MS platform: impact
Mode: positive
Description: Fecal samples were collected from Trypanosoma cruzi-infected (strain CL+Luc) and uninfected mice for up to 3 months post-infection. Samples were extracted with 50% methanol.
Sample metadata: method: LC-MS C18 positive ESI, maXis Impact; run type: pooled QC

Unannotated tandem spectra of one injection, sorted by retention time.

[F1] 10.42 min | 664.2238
409.270 34
460.308 33
467.310 49
489.322 30
496.333 43
525.352 33
554.372 33
583.396 27
662.452 100
662.704 84

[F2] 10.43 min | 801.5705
117.098 30
175.139 37
467.312 34
496.330 33
783.537 34
783.878 36
798.217 69
798.552 100
798.884 86
799.218 52

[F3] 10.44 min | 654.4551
389.260 7
447.297 7
467.311 8
651.443 70
651.699 85
651.944 100
652.196 69
652.448 49
652.698 28
652.945 11

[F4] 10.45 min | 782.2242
117.097 72
409.270 81
438.291 100
447.293 77
467.310 98
496.331 98
505.336 75
563.377 72
679.459 77
737.502 80

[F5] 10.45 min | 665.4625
117.098 32
175.137 30
226.956 33
409.268 36
496.334 29
662.450 86
662.700 85
662.951 100
663.205 69
663.455 46

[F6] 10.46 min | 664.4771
438.292 30
467.314 25
496.328 42
497.324 30
525.353 37
554.374 32
583.388 27
662.452 63
662.703 100
662.956 71

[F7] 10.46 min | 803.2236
117.098 17
409.272 14
438.291 19
467.311 20
496.333 19
496.834 14
783.540 17
783.876 23
784.208 14
803.221 100

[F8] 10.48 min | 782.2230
117.097 76
175.137 68
409.269 79
438.291 100
447.296 76
467.312 92
496.331 99
525.352 91
554.374 66
737.503 66

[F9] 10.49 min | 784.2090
389.253 13
409.270 18
438.290 17
447.294 15
467.312 22
496.332 20
496.834 12
525.352 17
554.373 14
784.210 100

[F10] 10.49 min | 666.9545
186.129 8
226.954 10
409.267 10
438.290 8
467.310 10
496.330 11
554.369 11
583.401 8
663.451 10
666.954 100

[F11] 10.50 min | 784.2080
409.270 19
438.293 22
447.297 16
467.311 25
467.815 13
496.330 24
525.352 18
554.374 14
737.504 19
784.211 100

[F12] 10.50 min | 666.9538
117.097 8
409.272 9
438.288 11
467.312 9
525.351 10
526.345 8
554.368 9
554.881 9
623.399 8
666.952 100

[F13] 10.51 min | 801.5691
117.097 75
175.138 67
409.271 67
447.296 59
467.310 75
496.333 65
525.354 64
798.218 67
798.551 100
798.883 70

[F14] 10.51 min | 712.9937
117.097 34
175.138 29
709.742 40
709.993 79
710.243 69
710.483 100
710.733 90
710.987 58
711.234 28
711.479 38

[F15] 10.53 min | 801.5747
117.097 82
175.138 72
409.271 78
438.291 81
447.294 73
467.312 100
496.331 74
525.354 71
795.546 71
798.549 77

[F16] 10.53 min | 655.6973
117.098 10
409.269 11
417.265 9
467.812 8
496.331 15
651.946 12
652.198 35
652.444 14
652.699 16
655.695 100

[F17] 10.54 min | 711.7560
117.097 45
175.138 35
409.267 28
496.331 25
505.336 34
621.418 25
709.482 70
709.737 65
709.989 100
710.235 91

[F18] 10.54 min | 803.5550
117.096 15
409.271 18
438.291 20
467.311 25
496.332 24
525.352 22
554.371 15
783.876 16
795.545 19
803.559 100

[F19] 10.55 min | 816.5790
99.087 60
117.097 100
157.127 65
175.138 72
186.129 58
433.279 56
460.308 68
489.324 69
496.329 59
518.345 60

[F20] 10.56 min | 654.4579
438.289 11
447.298 10
467.307 9
475.309 9
554.375 10
651.449 65
651.697 100
651.947 92
652.196 53
652.438 20

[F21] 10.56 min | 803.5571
117.097 14
409.267 17
438.291 20
467.313 25
496.335 24
496.836 14
525.354 20
737.502 14
795.546 15
803.558 100

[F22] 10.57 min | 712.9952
117.098 53
175.138 32
709.474 34
709.740 50
709.990 99
710.236 69
710.484 100
710.737 83
710.979 74
711.486 38

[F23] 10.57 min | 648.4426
117.097 15
175.138 10
233.180 10
389.253 10
447.296 11
467.313 10
496.332 10
644.946 14
646.426 12
648.445 100

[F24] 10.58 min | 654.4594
117.097 11
467.313 16
475.313 10
496.333 13
651.448 84
651.698 100
651.947 85
652.198 52
652.447 25
652.692 17

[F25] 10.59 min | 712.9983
117.098 42
438.291 35
709.489 46
709.741 68
709.985 87
710.237 74
710.487 100
710.733 83
710.981 49
711.483 60

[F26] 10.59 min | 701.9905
117.097 24
226.955 24
698.455 26
698.970 65
699.231 70
699.477 100
699.728 83
699.976 82
700.223 35
700.483 23

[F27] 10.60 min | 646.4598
117.097 56
175.140 41
409.273 33
438.289 32
467.315 21
496.330 22
525.351 26
644.441 62
644.688 100
644.939 69

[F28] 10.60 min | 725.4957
115.081 11
117.097 17
157.128 9
175.139 11
226.957 14
233.180 11
467.313 10
583.396 10
679.461 9
725.492 100

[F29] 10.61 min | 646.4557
117.096 53
175.139 23
389.257 31
409.271 31
467.316 27
496.333 29
554.377 28
644.440 55
644.692 100
644.940 86

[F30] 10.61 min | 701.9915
117.097 24
226.954 27
698.459 24
698.973 63
699.229 69
699.476 100
699.727 75
699.978 61
700.225 25
700.479 23
